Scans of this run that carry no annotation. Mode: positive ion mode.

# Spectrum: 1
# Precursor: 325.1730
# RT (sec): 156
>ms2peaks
[93.0361,3]  [122.0611,5]  [124.0742,5]  [126.0909,11]  [136.0753,26]
[137.0658,6]  [138.0635,4]  [138.0896,4]  [164.0698,80]  [165.0618,5]
[181.0486,5]  [182.0524,5]  [182.0814,100]  [183.0804,13]  [208.0950,4]
[226.1057,5]  [272.0671,4]  [277.1234,5]  [279.0956,4]  [279.1590,4]
[323.1452,7]  [323.1948,10]

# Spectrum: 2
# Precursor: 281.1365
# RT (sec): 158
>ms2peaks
[117.0666,7]  [124.0474,9]  [146.0783,8]  [151.0244,8]  [159.1204,9]
[162.0945,13]  [165.0895,10]  [166.0859,22]  [193.1598,11]  [206.1238,13]
[226.1140,12]  [228.0857,14]  [233.0500,8]  [244.0675,7]  [250.0719,9]
[251.1256,15]  [257.1649,7]  [258.1461,7]  [263.1237,12]  [265.1502,17]
[277.1080,9]  [281.1360,100]

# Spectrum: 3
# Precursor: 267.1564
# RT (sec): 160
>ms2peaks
[96.0618,3]  [114.1028,3]  [134.0674,4]  [139.1372,4]  [141.0879,4]
[143.1081,3]  [150.9769,4]  [161.0099,3]  [164.0551,4]  [172.0828,3]
[185.0856,3]  [205.0937,3]  [221.0466,3]  [222.1567,3]  [231.1350,3]
[236.0366,5]  [243.1031,3]  [249.1086,5]  [249.1491,5]  [250.1041,5]
[259.1437,5]  [267.1551,100]

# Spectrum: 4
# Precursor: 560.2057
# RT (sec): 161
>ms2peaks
[83.0856,7]  [89.0621,6]  [162.0956,6]  [163.0859,6]  [223.1311,7]
[234.0805,7]  [235.1263,7]  [247.0632,7]  [247.0975,19]  [337.1066,14]
[385.0850,22]  [386.0886,7]  [386.1546,6]  [403.0948,100]  [404.1006,26]
[405.0918,9]  [543.3019,7]  [545.3057,9]  [557.2328,7]  [558.2014,11]
[558.2475,8]  [560.2031,51]

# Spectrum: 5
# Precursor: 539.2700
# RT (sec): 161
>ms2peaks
[137.0593,10]  [181.0549,15]  [182.0549,9]  [207.1090,9]  [212.1482,9]
[215.1383,9]  [249.1596,9]  [282.1389,8]  [283.1509,9]  [298.0882,8]
[311.0904,9]  [322.1819,9]  [337.1058,12]  [360.1663,8]  [388.1618,9]
[497.2328,9]  [529.7227,8]  [536.2126,15]  [537.1852,18]  [537.2306,22]
[537.2628,19]  [539.2723,100]

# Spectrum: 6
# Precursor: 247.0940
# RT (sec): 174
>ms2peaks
[105.0397,7]  [108.0394,6]  [115.9646,7]  [131.0800,9]  [142.0243,6]
[146.0613,5]  [152.1113,7]  [157.0472,7]  [158.0351,7]  [161.0174,6]
[171.0980,6]  [175.0441,8]  [203.0782,7]  [207.0448,9]  [209.1482,6]
[211.1222,6]  [215.0985,7]  [219.1143,8]  [229.0770,7]  [230.0927,6]
[236.0784,6]  [247.0956,100]

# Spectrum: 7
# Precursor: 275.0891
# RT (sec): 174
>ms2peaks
[84.0834,10]  [107.0857,10]  [109.1008,9]  [110.0768,9]  [139.0866,8]
[154.0445,9]  [167.0845,9]  [176.1431,12]  [177.0421,10]  [180.0674,9]
[184.1150,8]  [185.0895,9]  [191.0680,15]  [214.1475,13]  [229.0921,23]
[230.0924,17]  [235.1500,10]  [239.1725,9]  [251.1256,9]  [251.1621,12]
[255.1232,10]  [275.0899,100]

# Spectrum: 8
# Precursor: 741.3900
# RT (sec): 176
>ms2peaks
[89.0594,1]  [133.0898,1]  [135.1088,1]  [265.1125,1]  [279.1744,1]
[354.0846,1]  [410.1493,1]  [429.1527,1]  [432.6898,1]  [461.1598,1]
[497.2368,1]  [529.4836,1]  [539.1883,1]  [571.8192,1]  [599.0104,1]
[725.2115,1]  [737.4283,2]  [738.4338,2]  [739.1907,1]  [739.2657,1]
[739.3880,1]  [741.3900,100]

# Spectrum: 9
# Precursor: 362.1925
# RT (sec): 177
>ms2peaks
[89.0579,7]  [105.0343,7]  [133.0614,4]  [133.0862,9]  [137.0595,3]
[163.0747,26]  [164.0791,5]  [209.0957,3]  [211.0745,3]  [217.0981,3]
[218.0800,3]  [222.0732,5]  [223.0901,3]  [223.1691,3]  [261.1278,4]
[344.1727,3]  [345.1375,3]  [345.2155,3]  [359.6895,6]  [360.1787,7]
[360.2439,3]  [362.1920,100]

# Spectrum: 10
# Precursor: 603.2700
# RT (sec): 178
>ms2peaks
[209.0480,4]  [227.0602,17]  [228.0714,4]  [241.0737,4]  [245.0712,25]
[246.0734,4]  [263.0812,29]  [264.0828,4]  [266.0966,4]  [284.0988,4]
[365.1564,5]  [415.1642,100]  [416.1205,5]  [416.1677,29]  [417.1690,7]
[433.1784,5]  [510.2895,4]  [520.1909,5]  [601.2347,6]  [601.2772,6]
[601.3215,4]  [603.2619,4]

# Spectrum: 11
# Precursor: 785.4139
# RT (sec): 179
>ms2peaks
[89.0614,1]  [301.1245,1]  [364.1935,1]  [365.1947,1]  [411.2005,1]
[445.1816,5]  [446.1954,1]  [457.0989,1]  [523.7117,1]  [599.2438,1]
[739.2733,1]  [764.4454,1]  [765.4568,1]  [778.6146,1]  [781.4619,3]
[782.3619,1]  [782.4669,3]  [783.3053,1]  [783.3716,1]  [785.4149,100]

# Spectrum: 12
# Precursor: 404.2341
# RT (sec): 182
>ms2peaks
[81.0309,16]  [87.0452,41]  [89.0601,100]  [122.0645,21]  [133.0852,68]
[144.0754,14]  [155.0716,20]  [166.0900,19]  [167.0704,17]  [175.0933,12]
[177.0616,12]  [177.1124,39]  [208.0980,13]  [219.1215,29]  [221.1434,17]
[241.1310,13]  [261.1322,13]  [271.0836,12]  [289.1067,12]  [305.1649,14]
[371.2226,12]  [387.1492,12]

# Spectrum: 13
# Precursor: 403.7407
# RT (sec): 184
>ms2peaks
[87.0440,15]  [89.0591,100]  [133.0666,20]  [133.0853,51]  [137.0596,20]
[166.0910,42]  [177.1086,22]  [188.1024,36]  [199.0759,14]  [207.1421,14]
[217.1042,13]  [221.1429,15]  [254.1412,30]  [261.1401,17]  [279.1000,17]
[284.1318,18]  [365.1748,14]  [386.2086,14]  [395.2258,33]  [395.7307,27]
[401.2078,15]  [402.2015,34]

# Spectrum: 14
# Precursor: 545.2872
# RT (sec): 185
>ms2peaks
[89.0606,9]  [133.0850,11]  [177.1111,5]  [188.0737,2]  [195.1206,4]
[199.0940,2]  [233.0810,4]  [283.1751,3]  [287.1466,3]  [305.1579,3]
[337.1062,19]  [338.1131,4]  [393.2101,5]  [529.1660,6]  [534.2959,15]
[534.7982,7]  [535.2972,4]  [542.2744,30]  [542.7849,22]  [543.1896,9]
[543.2783,8]  [545.2865,100]

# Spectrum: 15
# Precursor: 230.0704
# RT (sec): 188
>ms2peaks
[77.0389,4]  [95.0496,2]  [105.0332,69]  [106.0378,5]  [118.9987,2]
[145.0167,4]  [149.0592,20]  [150.0634,15]  [151.0665,2]  [160.9901,5]
[163.0293,4]  [179.0006,14]  [181.0397,7]  [197.0125,27]  [198.0148,2]
[207.0535,6]  [212.1013,5]  [215.0233,32]  [216.0258,3]  [225.0645,7]
[230.0701,100]

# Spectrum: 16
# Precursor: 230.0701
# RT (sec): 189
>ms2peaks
[77.0378,2]  [95.0496,2]  [105.0334,47]  [106.0368,7]  [117.0028,1]
[145.0166,1]  [149.0599,17]  [150.0626,11]  [151.0666,1]  [160.9889,3]
[163.0279,7]  [179.0005,12]  [181.0386,5]  [197.0120,21]  [198.0176,2]
[207.0562,6]  [208.0576,1]  [212.1001,2]  [215.0233,28]  [216.0246,4]
[225.0639,5]  [230.0701,100]

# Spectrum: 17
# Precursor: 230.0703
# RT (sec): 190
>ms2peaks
[77.0393,4]  [95.0513,3]  [105.0338,53]  [106.0369,10]  [145.0192,2]
[149.0588,13]  [150.0628,18]  [160.9896,6]  [163.0294,6]  [179.0018,13]
[180.0066,2]  [181.0014,1]  [181.0401,13]  [197.0124,23]  [197.1106,1]
[207.0552,7]  [211.0962,3]  [212.1018,5]  [215.0225,27]  [216.0290,2]
[225.0625,10]  [230.0705,100]

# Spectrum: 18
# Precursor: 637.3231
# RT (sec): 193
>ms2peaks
[89.0580,2]  [133.0874,2]  [211.1223,2]  [269.1305,3]  [270.1349,2]
[271.1465,3]  [284.1513,1]  [285.1619,5]  [329.1520,2]  [343.1647,30]
[344.1732,57]  [345.1757,12]  [346.1783,1]  [469.2584,7]  [470.2599,3]
[512.2410,7]  [513.2447,2]  [633.3444,2]  [633.8418,8]  [634.3468,7]
[634.8431,2]  [637.3234,100]

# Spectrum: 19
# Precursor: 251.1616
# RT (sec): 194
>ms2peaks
[112.0552,4]  [119.0494,3]  [123.0871,3]  [125.0288,3]  [131.0845,5]
[135.0921,5]  [137.0978,3]  [137.1331,4]  [152.1049,3]  [161.0711,4]
[163.1167,4]  [165.0205,3]  [193.0803,4]  [196.0860,3]  [198.0121,3]
[206.0902,3]  [233.0819,3]  [237.0703,3]  [239.0931,3]  [247.0963,3]
[249.1438,3]  [251.1627,100]

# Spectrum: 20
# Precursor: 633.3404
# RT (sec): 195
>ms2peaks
[89.0600,10]  [133.0871,10]  [177.1128,4]  [261.1309,2]  [269.1253,1]
[285.1600,2]  [287.1464,2]  [305.1588,2]  [343.1647,5]  [344.1718,9]
[349.1846,2]  [393.2082,3]  [437.2409,3]  [469.2634,1]  [481.2572,3]
[622.3487,16]  [622.8519,12]  [623.3500,6]  [630.3301,22]  [630.8345,20]
[631.3502,10]  [633.3394,100]

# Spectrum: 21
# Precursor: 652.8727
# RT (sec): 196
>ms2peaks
[89.0606,36]  [111.0422,5]  [133.0863,45]  [177.1107,21]  [217.1035,6]
[305.1601,6]  [331.1689,5]  [337.1039,100]  [338.1068,27]  [349.1825,7]
[365.1350,5]  [393.2123,9]  [437.2317,14]  [633.3702,10]  [633.8605,6]
[641.8806,12]  [642.3971,8]  [644.3622,50]  [644.8673,41]  [645.3651,17]
[645.8705,6]  [650.3939,5]

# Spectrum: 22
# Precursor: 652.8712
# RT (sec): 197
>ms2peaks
[87.0470,7]  [89.0591,25]  [133.0847,25]  [155.0704,4]  [177.1119,19]
[199.0991,6]  [233.0739,4]  [251.0826,5]  [305.1575,6]  [327.1771,5]
[337.1053,100]  [338.1056,14]  [393.2057,6]  [437.2378,6]  [481.2611,7]
[525.2811,8]  [608.3179,4]  [633.3782,7]  [641.8719,7]  [644.3611,49]
[644.8591,19]  [645.3659,5]

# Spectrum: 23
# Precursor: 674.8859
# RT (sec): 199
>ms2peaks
[87.0451,18]  [89.0598,68]  [133.0867,76]  [177.1124,58]  [251.0810,15]
[261.1336,16]  [337.1090,20]  [349.1881,26]  [365.1340,34]  [393.2137,25]
[437.2341,22]  [481.2624,39]  [525.2786,16]  [655.3887,18]  [663.8871,23]
[664.3975,24]  [664.8846,16]  [666.3726,100]  [666.8775,93]  [667.3759,33]
[667.8759,23]  [672.3231,22]

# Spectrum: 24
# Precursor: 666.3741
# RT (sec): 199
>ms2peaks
[89.0601,60]  [133.0855,100]  [137.0610,13]  [177.1125,32]  [217.1040,9]
[221.1423,10]  [239.1477,10]  [261.1302,26]  [265.1699,10]  [305.1593,11]
[349.1823,18]  [351.1741,9]  [393.2140,20]  [437.2372,15]  [481.2631,27]
[525.2879,15]  [569.3139,9]  [655.3819,18]  [655.8881,11]  [663.9008,23]
[664.2785,12]  [666.3735,88]

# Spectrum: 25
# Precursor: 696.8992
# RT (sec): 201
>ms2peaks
[87.0444,34]  [89.0607,100]  [90.0647,11]  [133.0875,88]  [137.0554,12]
[175.0963,12]  [177.1122,38]  [243.1233,14]  [261.1293,12]  [305.1586,16]
[327.1997,18]  [371.2298,15]  [437.2372,13]  [481.2627,13]  [677.3981,13]
[677.8998,13]  [685.9088,15]  [688.3907,59]  [688.8953,39]  [689.4103,25]
[694.4355,11]  [696.8921,77]

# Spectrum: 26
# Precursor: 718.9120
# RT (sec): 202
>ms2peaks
[87.0434,17]  [89.0601,48]  [90.0650,8]  [133.0848,39]  [177.1122,22]
[221.1357,9]  [277.0999,14]  [349.1841,17]  [393.2095,17]  [437.2380,19]
[481.2603,17]  [525.2929,9]  [569.3177,10]  [699.4161,9]  [707.9283,17]
[708.4230,15]  [710.4007,66]  [710.9010,47]  [711.4146,14]  [716.9373,9]
[717.2569,8]  [718.9088,100]

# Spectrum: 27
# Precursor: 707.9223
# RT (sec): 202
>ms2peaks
[89.0596,52]  [133.0870,100]  [177.1107,43]  [182.0781,28]  [199.0969,27]
[305.1516,23]  [337.1071,41]  [349.1853,19]  [365.1454,29]  [366.1389,27]
[393.2052,34]  [451.2076,17]  [481.2639,24]  [525.2928,38]  [569.3155,30]
[613.3420,21]  [699.4004,16]  [704.3495,16]  [705.3062,30]  [706.2476,18]
[706.3253,22]  [707.9297,35]

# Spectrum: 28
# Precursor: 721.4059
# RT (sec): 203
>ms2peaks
[87.0451,3]  [89.0605,24]  [133.0866,17]  [177.1115,12]  [221.1373,5]
[239.1476,2]  [287.1484,3]  [327.2057,3]  [331.1738,2]  [371.2318,5]
[437.2307,2]  [482.2664,3]  [525.2859,3]  [699.4135,4]  [710.4030,22]
[710.8998,14]  [711.4083,4]  [711.9098,4]  [718.3857,28]  [718.9112,33]
[719.4132,18]  [721.3955,100]

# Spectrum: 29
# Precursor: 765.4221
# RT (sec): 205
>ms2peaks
[87.0432,5]  [89.0590,13]  [117.0910,5]  [133.0873,11]  [134.0874,3]
[207.0557,3]  [233.0698,3]  [283.1707,3]  [349.1936,5]  [365.1505,3]
[419.2227,3]  [525.2903,4]  [569.3212,4]  [754.4298,18]  [754.9244,13]
[755.4310,11]  [755.9357,4]  [762.3527,8]  [762.4130,20]  [762.9399,28]
[763.4326,17]  [765.4229,100]

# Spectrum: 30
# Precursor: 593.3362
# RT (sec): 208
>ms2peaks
[89.0595,10]  [133.0853,8]  [163.0777,4]  [164.0668,4]  [166.0881,5]
[177.1132,5]  [180.1014,4]  [211.1231,5]  [254.1395,4]  [271.1417,5]
[285.1608,11]  [307.1687,5]  [343.1637,34]  [344.1721,46]  [345.1810,22]
[357.1217,5]  [468.2502,31]  [469.2496,12]  [470.2620,11]  [591.2740,4]
[591.3212,24]  [593.3328,100]

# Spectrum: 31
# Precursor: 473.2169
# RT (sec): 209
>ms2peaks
[117.0706,4]  [145.1009,14]  [163.0767,12]  [173.0951,6]  [180.1019,8]
[191.1066,100]  [192.1084,13]  [219.1015,62]  [220.1055,7]  [255.1201,4]
[303.1688,3]  [347.1573,2]

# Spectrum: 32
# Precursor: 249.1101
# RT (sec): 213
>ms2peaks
[99.0819,5]  [120.0828,6]  [125.1001,6]  [131.0941,6]  [135.0823,4]
[143.0834,6]  [173.1387,3]  [175.0601,7]  [197.0943,5]  [199.0174,7]
[213.0585,5]  [215.0237,4]  [233.0298,9]  [238.0876,7]  [240.0642,9]
[249.1097,100]

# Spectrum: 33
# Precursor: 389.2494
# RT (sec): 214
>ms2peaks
[105.0377,3]  [135.1175,5]  [177.0542,5]  [191.0721,4]  [203.0870,3]
[204.1012,6]  [227.0959,3]  [233.0805,4]  [249.0961,3]  [257.0863,8]
[261.0949,3]  [262.0711,3]  [273.1236,3]  [277.0875,3]  [291.1040,3]
[324.1517,3]  [333.1353,3]  [333.6606,3]  [337.1079,5]  [354.1052,4]
[373.2699,4]  [389.2511,100]

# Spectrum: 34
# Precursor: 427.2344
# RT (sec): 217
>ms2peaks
[131.0839,13]  [149.0222,21]  [151.0357,15]  [161.0612,34]  [163.0704,16]
[167.0357,19]  [191.0362,13]  [247.0855,15]  [263.1291,15]  [279.1251,13]
[293.1514,14]  [301.1409,20]  [337.1836,33]  [355.1865,61]  [356.1954,26]
[373.2003,100]  [375.2080,19]  [391.2092,77]  [392.2180,15]  [409.2249,19]
[425.2165,29]  [425.2523,22]

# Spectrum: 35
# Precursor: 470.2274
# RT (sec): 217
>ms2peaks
[89.0604,3]  [133.0247,2]  [133.0860,4]  [136.0771,3]  [166.0480,3]
[199.1198,3]  [210.1127,3]  [213.1034,6]  [266.1106,2]  [267.1187,4]
[284.1292,2]  [285.1233,3]  [317.1551,3]  [345.0720,2]  [345.1451,100]
[346.1476,21]  [347.1497,5]  [467.2200,2]  [467.2628,2]  [468.1817,3]
[468.2147,3]  [470.2286,52]

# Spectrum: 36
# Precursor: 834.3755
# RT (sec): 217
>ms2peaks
[126.0900,4]  [131.0855,2]  [180.1017,100]  [181.1050,11]  [305.1875,28]
[306.1893,6]  [530.1974,19]  [531.2026,8]  [532.1908,2]  [834.3708,12]

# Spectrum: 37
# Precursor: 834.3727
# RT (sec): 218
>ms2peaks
[126.0926,3]  [180.1022,100]  [181.1058,13]  [305.1870,19]  [530.1967,16]
[531.2027,6]  [834.3785,13]

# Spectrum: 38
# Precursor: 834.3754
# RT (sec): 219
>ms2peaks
[180.1021,100]  [181.1047,9]  [305.1862,32]  [306.1880,6]  [530.1964,26]
[531.1980,7]  [532.2015,4]  [834.3754,25]

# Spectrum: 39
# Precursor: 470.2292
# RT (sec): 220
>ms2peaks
[105.0734,2]  [142.0260,2]  [180.1033,4]  [213.1059,3]  [213.1363,4]
[239.1215,3]  [253.1343,2]  [273.1267,2]  [274.1077,3]  [282.1191,2]
[285.1220,4]  [301.1540,3]  [317.1502,3]  [327.1316,4]  [344.1532,2]
[345.1450,100]  [346.1461,17]  [468.2411,3]  [470.2306,22]

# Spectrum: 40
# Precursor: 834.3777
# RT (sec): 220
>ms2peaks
[81.0336,3]  [117.0697,2]  [163.0398,2]  [180.1018,100]  [181.1050,12]
[305.1841,14]  [306.1946,5]  [530.1942,16]  [531.2026,8]  [532.2014,3]
[831.4518,3]  [834.3760,11]

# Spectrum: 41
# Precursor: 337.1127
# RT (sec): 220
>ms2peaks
[94.0348,3]  [104.8703,4]  [111.0529,3]  [126.0880,5]  [146.8363,4]
[171.1164,4]  [176.0131,5]  [208.0929,4]  [215.0220,3]  [220.0556,3]
[223.0346,3]  [241.0449,4]  [252.0864,6]  [254.0863,3]  [273.2216,3]
[275.0719,4]  [280.2260,3]  [299.2007,3]  [318.1244,4]  [319.1559,3]
[322.3593,3]  [335.1837,100]

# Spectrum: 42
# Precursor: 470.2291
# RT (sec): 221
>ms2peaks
[137.0614,5]  [142.0262,4]  [175.0278,4]  [199.1227,4]  [200.0615,4]
[211.1017,4]  [213.1384,8]  [227.1169,4]  [249.1046,5]  [253.1339,4]
[269.1228,5]  [285.1287,4]  [309.1717,4]  [317.1526,9]  [345.1462,100]
[346.1488,23]  [373.1475,4]  [429.2530,4]  [431.1620,4]  [468.2142,5]
[468.2580,6]  [470.2323,37]

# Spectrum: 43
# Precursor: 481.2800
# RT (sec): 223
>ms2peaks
[123.0415,13]  [126.0961,14]  [133.0955,17]  [157.1031,19]  [251.1814,15]
[255.1747,16]  [262.1737,15]  [301.1832,13]  [321.1951,14]  [380.3315,13]
[409.2434,18]  [421.2542,17]  [446.2979,13]  [447.2915,14]  [463.2730,71]
[464.2058,15]  [464.2827,16]  [465.2277,14]  [479.2518,25]  [479.2787,22]
[479.3073,26]  [481.2841,100]

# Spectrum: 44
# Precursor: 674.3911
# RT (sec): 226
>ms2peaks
[81.0331,7]  [231.1094,4]  [257.1310,8]  [265.1476,4]  [276.1590,4]
[292.1812,7]  [333.1596,4]  [337.1035,10]  [343.1571,7]  [365.1352,12]
[365.2042,4]  [367.2085,4]  [423.2126,5]  [424.2232,6]  [425.2264,7]
[426.2328,5]  [480.1937,4]  [549.3043,18]  [550.3185,5]  [595.3659,4]
[672.4096,4]  [674.3898,100]

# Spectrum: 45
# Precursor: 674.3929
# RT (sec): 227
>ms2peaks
[93.0666,6]  [163.0777,6]  [257.1252,5]  [292.1689,6]  [305.1968,7]
[335.1910,6]  [337.1029,10]  [343.1576,11]  [350.1851,5]  [365.1361,32]
[366.1455,8]  [382.1877,6]  [424.2276,17]  [425.2233,8]  [463.2317,5]
[549.3002,10]  [550.3085,13]  [665.2349,6]  [669.0489,6]  [671.3411,5]
[671.3761,5]  [674.3955,100]

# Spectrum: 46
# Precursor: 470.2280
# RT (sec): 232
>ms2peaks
[180.1004,5]  [182.1203,4]  [214.1479,4]  [227.1192,6]  [233.0779,19]
[234.0766,6]  [242.1410,4]  [252.1294,4]  [258.1689,5]  [261.1099,38]
[262.1087,8]  [273.1621,12]  [282.1109,3]  [289.1070,4]  [289.1578,4]
[301.1544,100]  [302.1576,27]  [309.1560,7]  [352.1539,4]  [377.1220,4]
[467.2548,6]  [470.2284,12]

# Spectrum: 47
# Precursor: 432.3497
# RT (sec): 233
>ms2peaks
[140.1074,4]  [147.1205,5]  [148.1109,4]  [161.1311,8]  [162.1287,12]
[200.1511,4]  [239.1802,4]  [258.1078,10]  [305.1226,4]  [309.1648,4]
[312.1458,7]  [381.2838,5]  [396.3301,6]  [414.3361,91]  [415.3393,28]
[416.3486,6]  [417.3001,5]  [430.1703,4]  [430.2867,4]  [430.3118,4]
[430.3512,4]  [432.3493,100]

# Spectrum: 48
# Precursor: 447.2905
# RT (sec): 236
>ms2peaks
[105.0707,2]  [141.0578,2]  [142.0259,3]  [149.0621,4]  [163.0427,3]
[180.1027,3]  [189.1562,3]  [197.0140,3]  [215.0329,5]  [239.1319,3]
[245.1399,3]  [261.1040,3]  [273.2312,2]  [285.1543,2]  [290.0970,3]
[322.2015,3]  [428.3153,2]  [430.2501,2]  [430.3325,13]  [444.3919,3]
[445.7126,2]  [447.2924,100]

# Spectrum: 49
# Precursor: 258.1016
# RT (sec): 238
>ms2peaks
[105.0339,20]  [106.0399,8]  [117.0908,7]  [118.0969,2]  [145.0673,3]
[154.0731,3]  [160.9892,10]  [163.0749,26]  [164.0778,23]  [177.0772,2]
[179.0027,17]  [191.0561,4]  [197.0123,30]  [197.0855,17]  [198.0168,4]
[206.0875,14]  [209.0691,4]  [215.0233,50]  [216.0265,9]  [240.1315,5]
[255.0540,2]  [258.1023,100]

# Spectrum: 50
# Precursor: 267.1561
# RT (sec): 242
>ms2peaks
[104.9810,7]  [109.1017,5]  [122.0171,6]  [130.0616,6]  [133.0717,5]
[135.1142,6]  [149.1364,5]  [157.0673,6]  [161.0540,7]  [163.0771,11]
[167.1121,7]  [177.0066,7]  [191.1792,6]  [193.0869,6]  [196.9777,7]
[203.1283,7]  [205.1185,6]  [241.1291,6]  [248.2049,8]  [251.2002,9]
[256.1548,8]  [267.1571,100]

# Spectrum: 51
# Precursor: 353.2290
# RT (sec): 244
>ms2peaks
[152.1061,2]  [157.0871,3]  [161.0580,4]  [167.0776,3]  [171.0821,3]
[173.1082,3]  [189.1141,3]  [197.1380,3]  [238.0964,2]  [255.1200,3]
[263.1618,2]  [267.2064,2]  [273.1046,2]  [283.1276,3]  [286.0105,3]
[291.1342,3]  [294.1425,2]  [317.2035,3]  [319.2646,3]  [334.2531,3]
[351.2132,15]  [353.2293,100]

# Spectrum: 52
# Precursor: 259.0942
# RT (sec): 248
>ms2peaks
[258.9177,1]  [259.0945,100]

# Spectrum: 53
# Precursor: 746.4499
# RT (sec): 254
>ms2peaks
[123.0820,7]  [163.0778,6]  [174.0907,8]  [224.0846,5]  [273.2239,6]
[305.1878,6]  [312.1621,8]  [329.1810,14]  [343.1663,8]  [359.2396,6]
[435.2325,13]  [496.2844,20]  [497.3055,8]  [584.7175,6]  [613.3483,8]
[621.3674,11]  [622.3668,10]  [623.3842,7]  [668.1678,6]  [702.1932,5]
[744.3374,7]  [746.4556,100]

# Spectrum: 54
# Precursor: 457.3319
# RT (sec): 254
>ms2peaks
[115.0552,8]  [155.0909,8]  [161.0982,8]  [181.1064,11]  [201.1002,9]
[225.0934,8]  [227.1754,8]  [233.0757,8]  [252.0623,7]  [253.1481,7]
[254.1447,9]  [307.0187,7]  [309.2278,8]  [329.2293,8]  [365.2177,8]
[375.2913,11]  [381.2186,10]  [393.3136,17]  [425.2402,8]  [455.1636,10]
[455.2260,100]  [455.3058,7]

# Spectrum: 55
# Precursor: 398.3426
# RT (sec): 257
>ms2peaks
[398.3422,100]

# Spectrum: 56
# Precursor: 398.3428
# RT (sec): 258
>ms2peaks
[126.1259,1]  [398.3422,100]

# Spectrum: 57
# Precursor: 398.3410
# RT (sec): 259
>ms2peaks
[201.1626,1]  [277.0252,1]  [323.1731,1]  [396.2732,1]  [396.3059,1]
[398.3421,100]

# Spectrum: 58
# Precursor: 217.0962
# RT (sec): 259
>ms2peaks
[97.0677,6]  [105.0147,8]  [105.0349,41]  [118.0398,6]  [125.0984,9]
[129.0574,9]  [157.0777,5]  [163.0102,7]  [173.0275,7]  [179.0062,6]
[181.0832,6]  [185.0857,10]  [191.1215,8]  [195.0673,9]  [198.1034,8]
[199.0882,5]  [215.0211,17]  [215.0604,8]  [217.0994,100]

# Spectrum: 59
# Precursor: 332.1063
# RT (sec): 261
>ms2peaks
[85.0994,2]  [105.0349,6]  [121.0986,2]  [140.0144,18]  [141.0163,2]
[149.0598,100]  [150.0629,7]  [158.0296,2]  [158.1271,2]  [177.0270,17]
[189.1088,2]  [195.0382,2]  [231.1427,2]  [232.1019,2]  [235.1488,2]
[240.1461,4]  [319.1320,3]  [327.8755,2]  [332.1081,66]

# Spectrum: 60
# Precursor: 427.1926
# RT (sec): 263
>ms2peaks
[117.0936,17]  [149.0604,100]  [150.0621,21]  [159.0641,22]  [160.0648,12]
[163.0774,26]  [173.1120,13]  [197.0162,13]  [198.1321,14]  [209.1186,22]
[218.1112,21]  [250.0169,12]  [250.1396,13]  [261.1296,13]  [277.1813,17]
[293.1015,17]  [345.1715,12]  [351.1422,13]  [352.1543,15]  [408.1823,19]
[425.2512,24]  [425.3120,17]

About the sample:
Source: Homo sapiens
Instrument: maXis
Preparation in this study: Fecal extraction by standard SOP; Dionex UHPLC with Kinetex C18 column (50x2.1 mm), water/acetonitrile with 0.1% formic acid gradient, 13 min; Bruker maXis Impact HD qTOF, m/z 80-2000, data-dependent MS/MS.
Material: feces
Title: Danone fermentation study
MassIVE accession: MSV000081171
